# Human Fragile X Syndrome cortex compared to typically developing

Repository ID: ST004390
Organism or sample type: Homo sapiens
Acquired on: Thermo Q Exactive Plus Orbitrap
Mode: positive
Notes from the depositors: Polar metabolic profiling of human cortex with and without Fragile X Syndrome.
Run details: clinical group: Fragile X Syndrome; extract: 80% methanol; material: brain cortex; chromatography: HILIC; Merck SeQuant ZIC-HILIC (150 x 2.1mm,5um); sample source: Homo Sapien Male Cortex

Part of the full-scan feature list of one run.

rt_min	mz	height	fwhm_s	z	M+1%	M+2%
2.04	229.191	3.4e5	15	-	-	-
2.04	118.065	3.2e5	26	-	-	-
2.04	332.218	2.9e5	6	-	-	-
2.04	248.132	2.7e5	6	-	-	-
2.04	227.128	2.5e5	16	-	-	-
2.04	278.142	2.4e5	6	-	-	-
2.04	948.329	2.1e5	12	-	-	-
2.04	534.312	2.1e5	7	-	-	-
2.04	651.353	2.0e5	9	-	-	-
2.04	132.012	1.9e5	20	-	-	-
2.04	281.095	1.9e5	6	-	-	-
2.04	172.133	1.9e5	25	-	-	-
2.04	103.039	1.8e5	6	-	-	-
2.04	135.117	1.8e5	26	-	-	-
2.04	184.170	1.7e5	10	-	-	-
2.04	122.027	1.7e5	22	-	-	-
2.04	392.073	1.7e5	16	-	-	-
2.04	180.138	1.4e5	6	-	-	-
2.04	332.152	1.4e5	7	-	-	-
2.04	167.107	1.4e5	32	-	-	-
2.04	151.039	1.4e5	7	-	-	-
2.04	583.198	1.3e5	7	-	-	-
2.04	197.045	1.2e5	17	-	-	-
2.04	366.202	1.2e5	6	-	-	-
2.04	256.100	1.2e5	12	-	-	-
2.04	234.116	1.1e5	7	-	-	-
2.04	330.137	1.1e5	15	-	-	-
2.04	151.075	8.0e4	30	-	-	-
2.04	181.086	5.9e4	13	-	-	-
2.06	220.097	6.1e5	7	-	-	-
2.06	216.069	6.0e5	6	-	-	-
2.06	218.085	5.7e5	6	-	-	-
2.06	158.118	5.7e5	12	-	-	-
2.06	192.102	5.5e5	4	-	-	-
2.06	209.138	4.8e5	6	-	-	-
2.06	176.074	4.7e5	6	-	-	-
2.06	257.149	3.7e5	6	-	-	-
2.06	229.155	3.7e5	7	-	-	-
2.06	140.071	3.6e5	9	-	-	-
2.06	434.195	3.6e5	6	-	-	-
2.06	302.207	3.6e5	6	-	-	-
2.06	310.201	3.5e5	6	-	-	-
2.06	245.138	3.4e5	6	-	-	-
2.06	553.233	3.2e5	6	-	-	-
2.06	166.086	2.9e5	39	-	-	-
2.06	261.126	2.9e5	9	-	-	-
2.06	170.154	2.7e5	7	-	-	-
2.06	288.217	2.6e5	4	-	-	-
2.06	133.086	2.6e5	9	-	-	-
2.06	332.164	2.5e5	6	-	-	-
2.06	341.181	2.4e5	4	-	-	-
2.06	89.060	2.1e5	30	-	-	-
2.06	328.223	2.0e5	7	-	-	-
2.06	245.149	1.7e5	7	-	-	-
2.06	192.160	1.6e5	16	-	-	-
2.06	157.097	1.6e5	15	-	-	-
2.06	520.277	1.6e5	10	-	-	-
2.06	626.193	1.5e5	6	-	-	-
2.06	546.154	1.5e5	7	-	-	-
2.06	286.074	1.5e5	17	-	-	-
2.06	532.175	1.5e5	7	-	-	-
2.06	184.133	1.5e5	12	-	-	-
2.06	153.127	1.4e5	13	-	-	-
2.06	304.158	1.4e5	6	-	-	-
2.06	288.192	1.4e5	10	-	-	-
2.06	608.313	1.4e5	6	-	-	-
2.06	228.123	1.4e5	17	-	-	-
2.06	226.108	1.3e5	7	-	-	-
2.06	318.181	1.1e5	15	-	-	-
2.06	293.150	1.1e5	9	-	-	-
2.06	209.117	1.1e5	25	-	-	-
2.06	215.175	1.1e5	12	-	-	-
2.06	242.175	1.1e5	9	-	-	-
2.06	486.292	1.0e5	6	-	-	-
2.06	228.159	8.4e4	7	-	-	-
2.06	197.129	7.7e4	17	-	-	-
2.09	186.112	4.9e5	41	-	-	-
2.09	286.201	4.3e5	9	1	19	-
2.09	314.181	3.5e5	7	-	-	-
2.09	368.229	2.8e5	9	-	-	-
2.09	504.265	2.5e5	6	-	-	-
2.09	297.154	2.5e5	7	-	-	-
2.09	295.165	2.0e5	26	-	-	-
2.09	201.160	1.8e5	20	-	-	-
2.09	460.239	1.8e5	10	-	-	-
2.09	510.202	1.6e5	7	-	-	-
2.09	213.123	1.5e5	12	-	-	-
2.09	186.126	1.3e5	13	-	-	-
2.09	196.126	1.1e5	23	-	-	-
2.09	174.112	8.1e4	88	-	-	-
2.09	318.202	7.8e4	9	-	-	-
2.09	180.102	7.6e4	29	-	-	-
2.09	111.117	7.2e4	23	-	-	-
2.09	359.229	7.0e4	6	-	-	-
2.11	143.118	4.6e5	20	-	-	-
2.11	168.069	3.3e5	9	-	-	-
2.11	212.084	1.3e5	25	-	-	-
2.14	260.186	5.1e5	26	1	12	-
2.14	520.313	3.3e5	17	1	26	-
2.14	167.118	1.2e5	20	-	-	-
2.14	494.105	1.2e5	16	-	-	-
2.14	160.133	7.4e4	19	-	-	-
2.16	304.212	9.3e4	33	-	-	-
2.16	166.050	6.9e4	16	-	-	-
2.16	230.186	6.3e4	13	-	-	-
2.19	173.129	1.9e5	25	-	-	-
2.19	219.080	1.5e5	28	-	-	-
2.19	300.192	9.0e4	17	-	-	-
2.19	308.091	8.8e4	20	-	-	-
2.19	365.232	7.7e4	7	-	-	-
2.19	156.077	6.9e4	46	-	-	-
2.19	165.112	5.7e4	17	-	-	-
2.21	74.072	3.5e5	6	-	-	-
2.21	114.128	3.4e5	6	-	-	-
2.21	103.956	3.1e5	6	-	-	-
2.21	184.061	3.0e5	17	-	-	-
2.21	183.186	2.9e5	6	-	-	-
2.21	243.186	2.7e5	6	-	-	-
2.21	73.077	2.3e5	10	-	-	-
2.21	258.218	1.8e5	15	-	-	-
2.21	99.092	1.7e5	6	-	-	-
2.21	124.087	1.7e5	15	-	-	-
2.21	131.064	1.4e5	9	-	-	-
2.21	198.059	1.1e5	17	-	-	-
2.21	213.094	1.1e5	25	-	-	-
2.21	330.202	1.0e5	20	-	-	-
2.21	213.138	9.5e4	13	-	-	-
2.21	129.139	9.3e4	20	-	-	-
2.21	154.123	7.4e4	23	-	-	-
2.21	183.149	7.0e4	25	-	-	-
2.21	235.111	6.7e4	25	-	-	-
2.21	297.242	5.0e4	42	-	-	-
2.23	119.086	5.0e5	14	-	-	-
2.23	128.107	3.5e5	23	-	-	-
2.23	217.155	2.8e5	28	-	-	-
2.23	186.058	2.6e5	23	-	-	-
2.23	260.059	1.7e5	19	-	-	-
2.23	138.091	1.6e5	30	-	-	-
2.23	214.099	1.4e5	52	-	-	-
2.23	206.154	9.9e4	77	-	-	-
2.23	416.212	9.8e4	16	-	-	-
2.23	140.107	5.6e4	10	-	-	-
2.23	304.166	5.2e4	7	-	-	-
2.26	162.058	5.7e5	42	-	-	-
2.26	182.081	2.8e5	19	-	-	-
2.26	190.053	1.4e5	19	-	-	-
2.26	222.079	1.1e5	29	-	-	-
2.26	146.118	1.0e5	17	-	-	-
2.26	188.176	7.5e4	41	-	-	-
2.26	174.076	5.8e4	19	-	-	-
2.26	137.025	5.5e4	16	-	-	-
2.26	126.039	4.7e4	10	-	-	-
2.28	156.102	1.5e5	43	-	-	-
2.28	136.076	1.1e5	66	-	-	-
2.28	215.978	7.2e4	14	-	-	-
2.28	368.425	6.0e4	9	-	-	-
2.28	175.131	5.3e4	12	-	-	-
2.31	266.121	4.4e5	62	-	-	-
2.31	178.108	6.0e4	36	-	-	-
2.31	149.096	4.9e4	32	-	-	-
2.33	129.066	1.4e5	61	-	-	-
2.33	248.091	1.1e5	62	-	-	-
2.33	272.185	4.9e4	30	-	-	-
2.35	558.561	6.5e5	6	1	42	-
2.35	159.100	5.5e5	6	-	-	-
2.35	172.112	5.2e5	6	-	-	-
2.35	105.954	4.1e5	10	-	-	-
2.35	530.529	3.8e5	9	-	-	-
2.35	152.063	3.5e5	22	-	-	-
2.35	232.191	3.3e5	45	-	-	-
2.35	449.348	3.1e5	9	-	-	-
2.35	156.158	2.7e5	6	-	-	-
2.35	264.268	2.4e5	10	-	-	-
2.35	278.038	2.3e5	12	-	-	-
2.35	133.076	1.9e5	12	-	-	-
2.35	182.190	1.9e5	14	-	-	-
2.35	237.123	1.8e5	39	-	-	-
2.35	152.061	1.6e5	12	-	-	-
2.35	158.083	1.5e5	12	-	-	-
2.35	129.048	1.5e5	9	-	-	-
2.35	157.170	9.0e4	45	-	-	-
2.35	105.074	6.3e4	45	-	-	-
2.35	134.071	5.8e4	23	-	-	-
2.35	219.174	5.8e4	30	-	-	-
2.35	166.123	5.8e4	12	-	-	-
2.35	130.123	5.4e4	38	-	-	-
2.35	184.170	5.3e4	12	-	-	-
2.35	127.050	4.8e4	12	-	-	-
2.35	153.102	4.3e4	26	-	-	-
2.38	83.061	6.5e5	9	-	-	-
2.38	298.347	6.0e5	55	-	-	-
2.38	190.107	3.9e5	93	1	11	-
2.38	166.053	3.7e5	20	-	-	-
2.38	267.134	1.3e5	54	-	-	-
2.38	152.083	1.2e5	19	-	-	-
2.38	202.053	8.6e4	35	-	-	-
2.38	178.035	7.7e4	46	-	-	-
2.38	235.080	6.0e4	23	-	-	-
2.38	428.275	5.5e4	12	-	-	-
2.40	152.077	5.3e5	19	-	-	-
